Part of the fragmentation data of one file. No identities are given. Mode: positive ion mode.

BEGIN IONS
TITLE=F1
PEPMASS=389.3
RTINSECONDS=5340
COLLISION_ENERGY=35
172.0 33
204.2 43
261.8 14
296.1 26
314.9 39
333.2 70
345.1 12
363.8 18
365.8 18
369.4 17
370.4 100
371.1 13
383.8 32
389.4 35
END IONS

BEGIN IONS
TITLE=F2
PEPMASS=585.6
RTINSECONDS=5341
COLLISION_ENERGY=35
237.1 36
294.8 31
382.9 46
408.8 49
432.7 24
447.0 100
504.6 30
508.6 55
509.9 67
524.8 21
525.9 40
544.1 31
567.4 24
574.6 65
END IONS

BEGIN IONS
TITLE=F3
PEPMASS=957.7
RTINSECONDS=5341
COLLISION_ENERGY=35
473.4 50
588.6 64
759.2 35
795.9 39
796.5 67
816.5 92
817.7 28
828.1 31
833.9 100
834.6 86
871.5 64
872.3 48
894.9 40
945.7 74
END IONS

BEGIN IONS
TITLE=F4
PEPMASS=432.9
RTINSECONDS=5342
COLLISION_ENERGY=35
344.0 34
359.1 38
359.9 34
361.7 100
362.8 41
375.3 39
388.8 98
390.0 48
406.4 31
407.2 32
414.2 54
415.0 76
415.6 74
424.2 36
END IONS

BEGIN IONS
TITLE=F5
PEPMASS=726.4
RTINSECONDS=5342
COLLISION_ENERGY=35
353.4 37
467.3 52
485.3 26
587.8 26
615.7 41
633.9 73
681.7 45
708.2 39
709.7 21
710.9 29
712.8 67
713.8 46
715.2 39
717.2 100
END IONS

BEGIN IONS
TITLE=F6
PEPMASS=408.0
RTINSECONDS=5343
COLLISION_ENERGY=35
242.1 16
262.1 29
276.1 21
280.0 83
288.2 100
317.8 62
318.9 17
334.0 12
335.1 13
336.0 15
346.2 21
348.1 13
389.4 22
390.2 17
END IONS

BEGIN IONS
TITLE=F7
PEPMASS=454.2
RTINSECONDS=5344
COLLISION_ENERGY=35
288.5 23
305.8 29
362.5 100
363.7 70
380.1 36
380.9 22
395.1 42
398.3 44
410.1 36
412.5 18
435.5 33
436.4 57
439.5 22
453.9 31
END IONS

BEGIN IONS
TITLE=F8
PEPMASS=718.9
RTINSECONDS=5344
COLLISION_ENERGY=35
240.1 19
325.2 26
353.2 36
422.2 30
440.4 23
450.3 47
467.4 58
468.3 46
485.3 49
597.5 20
626.2 100
654.4 21
705.5 34
709.8 49
END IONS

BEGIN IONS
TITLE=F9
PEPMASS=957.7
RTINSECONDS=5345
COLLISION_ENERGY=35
473.5 26
588.5 37
759.2 12
796.0 54
796.7 16
816.6 35
828.2 22
834.1 100
871.7 36
872.3 17
895.0 32
940.0 13
942.5 14
945.8 33
END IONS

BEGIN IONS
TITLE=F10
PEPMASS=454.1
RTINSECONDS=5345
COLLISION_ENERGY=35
362.5 100
363.8 58
380.1 27
381.3 26
393.2 35
395.3 25
398.2 29
408.7 18
410.1 23
411.4 32
425.6 20
435.2 44
436.4 65
439.1 22
END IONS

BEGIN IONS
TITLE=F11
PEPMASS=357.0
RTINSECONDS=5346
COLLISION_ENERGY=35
269.0 36
283.2 40
284.9 90
286.0 57
286.9 100
296.9 26
301.0 26
313.1 52
315.0 27
338.4 48
339.1 29
341.6 30
351.0 26
356.9 47
END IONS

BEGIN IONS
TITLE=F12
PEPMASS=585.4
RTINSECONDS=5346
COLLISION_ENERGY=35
294.8 65
382.8 47
408.8 44
432.8 35
446.8 100
475.5 36
509.8 66
522.5 37
525.8 34
540.3 47
566.4 35
567.3 66
574.8 81
575.5 33
END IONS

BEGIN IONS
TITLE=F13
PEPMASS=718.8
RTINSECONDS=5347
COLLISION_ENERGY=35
325.3 21
353.2 28
354.3 21
422.3 19
440.5 18
450.4 22
467.5 36
468.3 34
485.3 37
597.5 20
626.0 100
703.2 19
705.5 34
709.8 22
END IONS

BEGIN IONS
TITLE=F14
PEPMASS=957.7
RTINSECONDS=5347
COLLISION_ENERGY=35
473.4 30
588.6 49
703.4 19
759.0 15
796.3 70
815.8 15
816.6 40
828.2 19
834.2 100
871.8 71
895.0 31
942.7 17
945.7 29
946.4 23
END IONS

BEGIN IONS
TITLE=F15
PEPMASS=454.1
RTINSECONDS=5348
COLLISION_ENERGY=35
306.0 19
362.5 100
363.8 49
380.2 65
381.4 19
393.3 18
395.3 29
398.2 38
399.4 17
436.3 51
438.3 18
439.1 32
447.0 25
454.0 26
END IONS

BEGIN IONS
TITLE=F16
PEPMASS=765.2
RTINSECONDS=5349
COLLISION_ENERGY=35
294.9 33
408.4 54
409.2 61
410.2 99
482.2 33
579.5 89
595.5 80
684.4 47
702.4 78
703.5 76
708.0 33
720.6 41
746.8 59
752.7 100
END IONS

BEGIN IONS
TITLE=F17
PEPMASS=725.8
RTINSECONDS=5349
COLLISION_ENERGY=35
325.1 42
544.3 42
575.4 29
597.4 47
604.7 46
632.7 45
682.9 66
707.2 100
708.4 55
711.0 32
712.8 84
713.7 31
716.2 93
717.0 51
END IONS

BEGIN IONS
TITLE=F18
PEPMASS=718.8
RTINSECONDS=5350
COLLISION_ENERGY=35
325.4 14
353.2 29
354.3 16
450.4 20
467.3 37
468.3 33
485.4 36
597.4 19
626.1 100
654.2 18
671.8 25
705.1 18
705.8 20
709.5 19
END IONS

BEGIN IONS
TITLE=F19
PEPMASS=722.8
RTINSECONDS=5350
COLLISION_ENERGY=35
325.3 45
467.3 73
485.3 53
616.2 83
629.9 96
679.8 56
703.3 52
704.2 84
705.0 100
706.7 59
708.8 68
709.5 77
710.8 70
713.5 90
END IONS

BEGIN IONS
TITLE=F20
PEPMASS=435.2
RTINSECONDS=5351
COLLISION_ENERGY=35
308.7 40
345.6 100
364.1 33
365.0 38
370.3 50
377.6 37
378.9 54
391.3 92
392.0 36
393.9 77
417.2 90
418.3 42
425.7 38
433.3 43
END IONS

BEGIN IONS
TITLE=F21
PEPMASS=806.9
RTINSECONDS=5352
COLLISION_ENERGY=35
444.2 37
680.0 67
686.5 89
720.5 48
736.0 42
743.5 53
763.1 46
768.7 51
788.1 100
788.9 91
789.7 56
791.3 95
793.9 47
796.3 70
END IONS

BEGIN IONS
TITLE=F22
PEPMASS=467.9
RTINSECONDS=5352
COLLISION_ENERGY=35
296.3 30
320.1 100
377.9 61
408.1 58
409.0 40
411.5 47
423.2 33
424.1 28
425.3 28
449.3 53
450.3 89
452.5 35
458.5 29
467.9 29
END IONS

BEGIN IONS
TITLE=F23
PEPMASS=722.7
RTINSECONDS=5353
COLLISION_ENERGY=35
325.2 30
353.4 20
450.2 24
467.3 35
468.4 27
615.8 40
629.7 100
655.0 22
678.8 20
704.6 23
706.4 33
709.0 25
710.8 61
713.1 26
END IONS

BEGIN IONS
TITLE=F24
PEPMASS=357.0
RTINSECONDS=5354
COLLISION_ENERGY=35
268.2 33
269.0 29
283.1 25
285.1 39
286.0 68
287.0 100
301.1 26
313.1 65
329.1 26
338.6 80
341.2 33
354.7 26
356.6 56
357.2 35
END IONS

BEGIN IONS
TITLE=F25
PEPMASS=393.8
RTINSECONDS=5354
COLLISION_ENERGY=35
246.9 46
264.6 36
303.7 41
308.9 33
318.9 43
320.0 41
337.0 100
338.0 49
349.0 52
349.9 36
354.2 33
375.1 63
376.2 59
394.1 38
END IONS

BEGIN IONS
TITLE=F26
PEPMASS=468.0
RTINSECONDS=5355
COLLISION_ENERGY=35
320.0 100
353.0 19
378.0 45
408.0 25
408.6 34
409.5 30
411.2 19
422.8 23
424.2 16
441.8 17
449.4 76
450.2 33
463.9 15
467.7 20
END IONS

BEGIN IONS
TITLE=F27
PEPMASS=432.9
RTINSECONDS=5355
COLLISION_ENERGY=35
314.1 30
344.2 49
358.9 24
361.7 61
371.1 26
373.4 30
377.1 50
404.3 31
408.1 30
414.3 71
415.4 100
416.4 28
423.3 27
432.7 77
END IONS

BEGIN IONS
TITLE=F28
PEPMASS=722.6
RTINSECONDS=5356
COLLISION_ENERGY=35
353.3 39
468.3 38
616.1 46
629.9 53
654.7 55
678.2 41
679.5 36
703.3 44
705.9 32
707.7 27
708.6 35
710.2 100
710.9 37
713.1 41
END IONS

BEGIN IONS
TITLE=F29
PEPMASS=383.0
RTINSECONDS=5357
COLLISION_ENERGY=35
118.9 100
228.9 38
234.2 36
235.0 28
247.0 83
307.9 68
309.2 86
323.4 29
326.1 33
339.1 51
340.5 34
364.2 94
365.3 52
383.0 32
END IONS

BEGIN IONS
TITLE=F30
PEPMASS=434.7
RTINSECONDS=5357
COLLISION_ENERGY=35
306.2 47
307.2 58
316.3 42
323.1 35
344.9 37
360.7 81
362.2 94
377.7 47
390.1 37
391.2 100
416.2 96
417.3 41
426.1 35
434.4 37
END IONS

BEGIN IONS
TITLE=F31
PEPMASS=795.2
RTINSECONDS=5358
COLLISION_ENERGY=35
491.3 31
561.1 46
589.5 30
628.2 49
684.7 36
711.1 75
729.3 93
732.7 43
735.5 34
775.2 59
776.8 34
778.9 100
781.9 53
783.0 32
END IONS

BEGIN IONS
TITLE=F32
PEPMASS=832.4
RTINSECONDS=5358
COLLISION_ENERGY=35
497.3 24
619.8 27
644.4 28
651.3 29
668.5 25
760.2 29
765.0 38
766.5 59
772.8 33
775.5 42
812.0 33
816.9 35
818.3 100
823.1 26
END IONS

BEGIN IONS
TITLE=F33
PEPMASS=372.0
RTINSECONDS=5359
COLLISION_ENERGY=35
172.0 18
301.4 26
315.4 30
327.8 21
330.9 23
344.9 26
353.3 96
354.1 100
354.8 25
357.3 22
359.9 21
361.4 20
362.6 37
372.0 29
END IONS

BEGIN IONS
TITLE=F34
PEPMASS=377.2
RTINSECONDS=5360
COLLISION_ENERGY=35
143.0 25
229.1 100
303.9 29
317.2 83
321.1 33
332.9 63
333.9 69
335.9 35
349.0 29
350.9 25
351.9 32
358.6 34
359.5 79
377.0 66
END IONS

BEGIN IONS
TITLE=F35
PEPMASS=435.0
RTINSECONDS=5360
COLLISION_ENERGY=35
346.0 43
360.6 35
363.1 33
369.4 45
371.3 32
374.9 44
375.8 33
391.2 97
415.8 48
416.6 100
417.3 67
419.6 46
425.8 32
435.0 74
END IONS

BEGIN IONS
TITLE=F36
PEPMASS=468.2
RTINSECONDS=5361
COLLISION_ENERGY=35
296.3 23
320.0 100
332.6 16
377.8 16
396.9 19
408.3 68
412.5 14
444.0 14
444.8 23
449.3 34
450.2 31
452.8 15
458.7 25
468.0 24
END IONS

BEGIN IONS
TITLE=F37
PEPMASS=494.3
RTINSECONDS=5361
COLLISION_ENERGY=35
345.8 46
376.2 21
384.1 14
409.7 27
420.1 53
423.4 17
433.5 20
438.3 23
452.8 26
466.9 16
475.8 100
476.7 45
477.4 24
479.7 22
END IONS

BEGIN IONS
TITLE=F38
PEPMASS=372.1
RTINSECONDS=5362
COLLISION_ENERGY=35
297.7 58
299.8 59
301.1 35
316.2 51
329.9 33
336.1 59
345.0 80
345.7 40
348.8 30
353.3 100
354.3 74
355.2 54
362.9 58
371.9 82
END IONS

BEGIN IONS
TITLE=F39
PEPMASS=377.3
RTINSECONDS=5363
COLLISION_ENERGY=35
142.8 22
229.0 94
257.0 17
287.0 24
305.1 20
317.3 100
319.2 25
321.2 17
331.7 15
333.0 38
333.9 40
350.6 33
359.2 28
368.0 22
END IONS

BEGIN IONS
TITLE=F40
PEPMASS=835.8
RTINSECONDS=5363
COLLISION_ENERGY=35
484.5 35
606.0 66
668.7 27
712.4 53
715.3 36
758.7 53
759.6 34
765.8 66
769.8 51
817.0 39
817.8 77
822.8 77
824.6 35
826.0 100
END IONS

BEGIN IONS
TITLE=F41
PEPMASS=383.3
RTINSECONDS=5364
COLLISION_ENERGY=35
118.8 100
219.2 18
229.1 21
234.9 42
235.6 11
247.0 57
260.8 12
309.0 94
323.5 18
326.1 13
338.7 33
365.2 33
368.1 18
382.9 34
END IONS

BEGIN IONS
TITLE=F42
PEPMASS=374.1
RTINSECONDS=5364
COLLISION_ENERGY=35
283.0 16
300.2 100
301.7 9
318.0 11
325.2 10
329.0 12
330.1 13
331.1 12
332.1 16
350.2 10
351.1 11
355.4 24
360.8 11
373.9 22
END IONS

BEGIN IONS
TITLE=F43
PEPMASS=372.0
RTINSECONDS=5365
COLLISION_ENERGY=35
191.2 45
283.1 45
298.1 51
300.2 47
311.3 38
314.0 38
320.0 51
328.0 53
330.5 46
344.9 55
353.2 94
354.3 81
362.2 45
362.9 100
END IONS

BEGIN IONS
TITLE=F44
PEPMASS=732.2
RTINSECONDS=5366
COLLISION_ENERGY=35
377.3 34
575.5 20
588.6 16
686.9 21
689.4 16
712.8 20
713.5 16
715.5 50
716.4 32
717.3 18
718.5 68
719.9 100
721.0 16
722.8 15
END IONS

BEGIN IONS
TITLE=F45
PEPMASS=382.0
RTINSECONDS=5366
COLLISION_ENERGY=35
233.6 62
307.5 100
308.1 94
322.4 23
326.0 28
341.1 24
343.7 36
356.7 27
363.3 70
364.3 59
370.1 23
372.7 29
373.6 23
381.9 28
END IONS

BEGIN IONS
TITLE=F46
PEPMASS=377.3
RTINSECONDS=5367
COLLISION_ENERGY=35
142.9 17
229.2 100
317.3 54
321.0 21
332.8 71
333.9 65
337.0 24
358.7 36
359.3 27
360.4 15
361.8 16
364.9 21
365.6 17
377.7 18
END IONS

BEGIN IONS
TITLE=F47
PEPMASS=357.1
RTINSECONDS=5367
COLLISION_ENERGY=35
269.0 45
282.8 24
285.2 30
287.0 100
291.8 34
300.9 36
313.0 34
314.1 23
328.8 24
334.8 29
339.0 42
341.1 25
347.3 37
356.7 70
END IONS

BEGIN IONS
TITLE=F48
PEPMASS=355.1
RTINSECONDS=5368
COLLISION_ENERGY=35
207.0 7
267.1 32
269.1 14
284.8 100
313.9 6
326.8 10
328.9 6
329.8 7
331.9 12
337.1 13
338.9 8
344.7 6
349.4 7
355.0 27
END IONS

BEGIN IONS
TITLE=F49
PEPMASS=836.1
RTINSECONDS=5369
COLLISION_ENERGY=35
379.9 22
658.6 24
751.0 33
758.6 76
762.8 23
765.7 100
768.2 36
771.8 28
817.7 53
818.7 28
820.9 28
822.3 24
823.0 41
827.5 24
END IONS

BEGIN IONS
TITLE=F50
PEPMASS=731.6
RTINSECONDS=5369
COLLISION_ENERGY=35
588.6 20
648.0 21
686.6 24
687.4 21
688.7 22
711.2 28
713.3 65
715.3 68
717.0 31
718.0 79
719.0 100
719.8 61
720.9 27
722.1 23
END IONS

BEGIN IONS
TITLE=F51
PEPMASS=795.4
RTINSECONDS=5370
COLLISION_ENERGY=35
491.4 16
551.6 15
561.0 39
589.5 15
628.3 21
684.7 16
711.1 58
729.4 53
730.6 19
732.8 36
735.7 39
775.0 48
779.1 100
781.5 16
END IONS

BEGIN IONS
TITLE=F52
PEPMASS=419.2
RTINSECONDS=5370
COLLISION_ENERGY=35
169.8 23
301.3 20
344.8 58
346.8 24
357.0 18
359.2 22
363.4 27
375.0 27
378.0 30
395.9 43
400.5 69
401.4 100
409.3 20
410.1 18
END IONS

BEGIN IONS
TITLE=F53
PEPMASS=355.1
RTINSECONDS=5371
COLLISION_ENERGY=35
228.1 11
266.9 50
268.9 9
284.9 100
294.9 12
310.7 23
314.0 10
326.9 11
328.0 8
331.8 22
337.1 16
344.6 9
346.0 10
354.9 25
END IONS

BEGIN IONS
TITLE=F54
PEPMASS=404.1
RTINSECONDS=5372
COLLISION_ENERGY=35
329.5 28
330.6 28
338.3 32
340.1 41
361.2 32
375.6 42
380.6 28
385.3 88
386.2 100
388.2 63
389.0 61
392.2 35
394.0 32
403.8 68
END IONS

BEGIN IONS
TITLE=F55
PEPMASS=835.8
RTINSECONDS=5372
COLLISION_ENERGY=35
657.5 32
712.5 32
713.5 32
720.6 45
723.9 68
758.3 50
759.2 38
765.5 55
766.6 31
767.3 32
817.5 98
821.6 46
822.5 100
824.5 31
END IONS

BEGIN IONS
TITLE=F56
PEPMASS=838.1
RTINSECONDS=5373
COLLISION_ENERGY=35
437.4 40
550.9 47
627.7 49
634.3 44
712.7 65
714.6 50
730.4 50
765.5 59
810.3 49
819.5 46
822.2 56
823.8 100
825.7 56
829.0 49
END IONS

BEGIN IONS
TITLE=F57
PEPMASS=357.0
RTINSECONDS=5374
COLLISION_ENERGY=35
268.5 25
285.1 28
286.0 52
287.0 100
291.1 29
312.1 35
313.0 41
328.9 38
330.9 27
337.7 29
338.5 53
339.3 27
342.3 30
351.3 26
END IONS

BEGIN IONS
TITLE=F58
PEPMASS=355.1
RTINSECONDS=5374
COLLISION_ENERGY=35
267.0 23
269.0 7
284.9 100
292.8 6
311.0 10
314.1 8
327.0 9
329.8 6
331.8 8
337.2 13
338.9 10
344.9 12
348.9 7
354.8 24
END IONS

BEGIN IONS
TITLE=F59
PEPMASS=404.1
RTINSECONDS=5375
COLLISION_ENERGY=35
270.7 29
328.9 33
330.1 40
333.4 36
361.2 63
363.0 36
376.2 29
381.0 34
385.1 100
386.4 67
388.1 99
395.0 26
397.6 42
403.9 43
END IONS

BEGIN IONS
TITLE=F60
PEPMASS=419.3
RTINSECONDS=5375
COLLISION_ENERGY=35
169.8 21
301.1 15
328.7 19
332.9 15
344.6 27
357.2 27
358.9 32
374.6 26
378.0 21
395.2 17
395.9 32
400.4 33
401.2 100
402.4 27
END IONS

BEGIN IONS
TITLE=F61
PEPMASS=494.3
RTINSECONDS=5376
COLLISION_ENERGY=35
366.3 28
419.9 73
422.1 46
429.8 25
435.3 57
438.2 27
449.7 41
451.5 51
465.9 30
475.6 100
476.4 84
477.2 33
482.1 28
494.2 34
END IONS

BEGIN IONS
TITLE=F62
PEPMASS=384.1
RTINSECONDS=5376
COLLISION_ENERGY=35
118.9 18
119.9 18
219.2 55
235.3 34
236.1 62
266.4 28
309.1 18
310.0 100
310.8 20
320.5 20
365.3 35
366.3 39
375.1 54
384.5 31
END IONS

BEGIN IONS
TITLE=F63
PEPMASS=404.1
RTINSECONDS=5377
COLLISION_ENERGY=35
242.0 18
310.3 16
343.5 21
345.6 19
347.5 32
360.0 22
360.8 28
376.1 19
384.0 19
385.6 100
386.5 32
388.2 63
393.4 23
394.7 39
END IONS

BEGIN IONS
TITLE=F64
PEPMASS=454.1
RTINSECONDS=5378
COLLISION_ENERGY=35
262.1 34
276.0 16
278.0 16
288.2 21
306.0 40
362.4 100
363.8 49
380.2 31
390.1 19
393.4 33
408.9 15
435.9 40
436.5 65
438.9 19
END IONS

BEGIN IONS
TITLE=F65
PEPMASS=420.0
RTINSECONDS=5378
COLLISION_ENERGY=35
275.0 46
277.1 32
293.0 29
329.6 39
345.3 46
346.7 33
356.0 29
360.1 50
363.2 57
400.8 36
401.4 45
402.4 100
410.6 28
419.9 29
END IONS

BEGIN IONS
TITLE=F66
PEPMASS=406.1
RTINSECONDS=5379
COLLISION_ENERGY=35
278.0 100
286.2 83
290.3 33
332.0 58
333.7 54
347.4 42
350.2 42
361.9 45
363.0 58
363.9 37
387.1 34
388.4 38
395.8 34
406.0 44
END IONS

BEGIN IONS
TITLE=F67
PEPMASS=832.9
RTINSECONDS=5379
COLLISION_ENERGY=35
453.5 14
622.7 14
638.9 16
712.2 21
714.3 13
718.0 17
718.8 30
752.2 22
758.5 13
762.3 17
764.0 22
791.9 17
818.8 25
821.4 100
END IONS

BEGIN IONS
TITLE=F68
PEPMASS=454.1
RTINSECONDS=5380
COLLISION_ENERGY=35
262.2 41
288.0 60
306.0 63
346.0 24
362.4 100
363.9 55
380.2 48
381.5 19
389.7 46
393.3 64
398.1 18
411.4 20
436.1 91
453.8 28
END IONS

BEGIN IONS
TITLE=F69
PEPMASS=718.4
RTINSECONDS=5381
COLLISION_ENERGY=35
353.2 40
354.3 23
422.4 23
440.4 20
450.4 35
467.3 35
468.3 38
485.3 41
575.5 21
597.4 24
626.0 100
700.3 26
703.1 37
705.7 37
END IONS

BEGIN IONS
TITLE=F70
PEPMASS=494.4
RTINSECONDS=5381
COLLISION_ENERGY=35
345.9 100
373.7 24
375.8 27
380.1 26
411.4 29
421.4 66
422.1 32
434.9 24
436.9 28
450.2 27
453.0 25
475.6 48
476.5 80
483.9 29
END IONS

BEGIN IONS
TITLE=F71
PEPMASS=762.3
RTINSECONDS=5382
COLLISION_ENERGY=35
261.9 15
288.1 10
378.2 10
407.5 10
408.1 78
425.8 23
468.1 20
494.1 100
536.2 19
538.2 21
555.9 15
558.4 7
614.2 18
624.2 47
END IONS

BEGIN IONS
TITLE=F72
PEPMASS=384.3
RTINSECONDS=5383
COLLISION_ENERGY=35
118.8 20
235.1 19
235.9 46
296.2 18
309.4 100
310.1 65
321.1 20
339.9 19
341.1 16
357.5 17
365.4 46
366.2 39
374.3 19
375.6 30
END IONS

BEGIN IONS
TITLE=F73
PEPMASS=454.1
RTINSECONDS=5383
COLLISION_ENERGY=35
242.0 25
260.0 19
262.1 40
279.9 31
288.1 50
305.9 86
346.2 18
362.3 100
363.7 17
380.5 47
390.1 22
393.2 65
435.4 21
436.4 99
END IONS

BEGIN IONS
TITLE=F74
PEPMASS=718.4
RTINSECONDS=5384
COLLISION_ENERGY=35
325.3 23
353.2 34
422.3 29
450.1 37
467.3 54
468.4 34
485.3 50
575.5 30
597.4 27
626.0 100
654.1 33
702.8 26
705.6 57
709.6 33
END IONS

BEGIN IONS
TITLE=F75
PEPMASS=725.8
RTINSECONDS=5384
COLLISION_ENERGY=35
353.1 40
422.2 45
450.3 35
467.4 55
468.3 43
485.4 33
604.4 31
632.9 100
682.0 36
707.5 32
709.7 90
712.1 58
713.2 42
716.2 52
END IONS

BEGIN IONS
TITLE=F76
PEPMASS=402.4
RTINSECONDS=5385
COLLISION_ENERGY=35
229.9 17
260.0 22
266.2 12
277.8 24
309.4 14
328.2 38
341.5 23
360.1 35
384.2 100
385.3 31
386.1 15
387.2 28
393.0 13
400.4 16
END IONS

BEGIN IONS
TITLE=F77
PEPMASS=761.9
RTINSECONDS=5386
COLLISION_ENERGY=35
406.1 8
408.2 100
493.1 15
538.4 30
613.3 8
690.9 13
692.7 10
697.7 11
717.1 14
743.4 9
745.3 15
747.6 14
749.6 9
750.4 11
END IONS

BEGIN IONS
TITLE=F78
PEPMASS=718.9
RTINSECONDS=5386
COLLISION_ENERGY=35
353.2 29
422.2 18
450.4 21
467.3 45
468.3 35
485.3 41
575.4 34
597.7 21
626.1 100
700.4 21
703.1 23
705.4 44
707.2 16
710.0 34
END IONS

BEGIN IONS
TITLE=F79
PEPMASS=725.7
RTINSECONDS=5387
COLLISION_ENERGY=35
353.0 31
450.3 38
467.4 44
468.3 61
485.4 40
633.0 100
661.1 33
683.0 59
707.2 41
708.2 30
709.8 84
712.1 57
714.0 54
716.3 44
END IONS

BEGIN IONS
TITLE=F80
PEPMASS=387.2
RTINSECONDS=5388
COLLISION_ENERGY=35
118.9 42
127.0 39
136.9 14
144.9 15
203.0 7
223.1 14
233.0 20
244.9 15
263.1 58
265.1 52
281.2 100
368.4 13
369.2 19
386.9 12
END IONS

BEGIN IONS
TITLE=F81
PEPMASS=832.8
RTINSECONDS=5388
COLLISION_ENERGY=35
423.4 31
576.6 21
616.4 24
656.8 19
690.2 38
692.1 26
712.6 18
739.6 31
744.2 39
773.7 26
815.0 100
817.1 45
819.1 50
820.7 20
END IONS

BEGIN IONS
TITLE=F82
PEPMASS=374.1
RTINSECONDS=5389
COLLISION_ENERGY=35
226.1 26
262.4 10
283.1 17
298.1 10
300.1 100
300.8 26
310.1 10
314.6 11
316.7 11
346.9 17
355.3 12
356.2 18
364.8 22
373.9 25
END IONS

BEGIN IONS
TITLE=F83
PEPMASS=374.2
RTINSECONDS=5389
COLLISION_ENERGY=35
226.2 16
257.5 7
283.0 10
290.8 10
300.3 100
302.1 7
308.0 6
318.0 10
330.2 5
332.3 9
333.9 9
352.1 5
355.5 8
356.3 7
END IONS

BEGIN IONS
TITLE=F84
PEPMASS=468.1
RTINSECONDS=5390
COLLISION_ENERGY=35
242.2 9
302.2 18
320.0 100
374.8 9
378.0 9
392.9 7
395.8 20
402.7 7
408.2 44
424.3 7
445.1 10
449.5 20
450.3 14
453.0 8
END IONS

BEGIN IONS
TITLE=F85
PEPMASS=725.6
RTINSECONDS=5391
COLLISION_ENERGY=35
353.2 69
354.3 41
450.3 57
467.2 43
468.3 39
633.0 100
660.8 32
707.2 60
708.5 43
711.3 44
712.4 78
713.5 48
714.4 37
716.8 44
END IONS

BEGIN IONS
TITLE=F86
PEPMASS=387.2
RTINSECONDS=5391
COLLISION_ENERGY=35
118.8 31
126.9 39
136.9 11
144.8 16
202.9 8
223.2 10
233.1 17
245.0 25
263.0 53
265.2 46
281.1 100
327.2 4
368.6 13
369.4 19
END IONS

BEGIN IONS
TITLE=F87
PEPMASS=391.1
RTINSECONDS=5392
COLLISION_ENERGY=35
231.1 22
243.0 26
306.4 19
316.4 35
330.5 26
333.0 29
334.1 81
335.1 100
347.0 22
347.8 34
349.0 29
366.9 25
372.3 68
373.4 34
END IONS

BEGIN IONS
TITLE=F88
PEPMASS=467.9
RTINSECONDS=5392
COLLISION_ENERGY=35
174.0 9
198.8 14
259.9 11
302.1 26
320.0 100
377.8 12
393.3 14
395.4 9
408.2 55
409.1 11
449.6 27
450.5 22
458.7 9
467.7 18
END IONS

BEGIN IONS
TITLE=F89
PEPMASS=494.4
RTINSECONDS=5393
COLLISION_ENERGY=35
346.3 100
401.6 32
409.3 51
412.5 23
420.2 43
435.0 43
436.2 39
449.3 23
451.2 38
452.5 28
468.7 26
476.3 65
477.2 24
488.8 26
END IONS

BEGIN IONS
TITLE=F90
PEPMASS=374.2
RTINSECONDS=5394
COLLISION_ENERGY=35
226.1 14
257.2 5
263.2 5
300.2 100
317.7 6
330.0 9
331.0 8
346.0 5
347.8 5
355.6 12
357.2 5
363.4 11
365.1 5
372.4 7
END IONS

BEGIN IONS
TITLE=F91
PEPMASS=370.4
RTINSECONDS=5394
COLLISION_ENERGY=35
296.0 100
305.1 34
308.2 44
310.3 37
311.3 39
314.1 37
325.4 33
334.3 37
343.2 37
352.0 69
361.1 51
363.7 37
365.8 35
368.1 43
END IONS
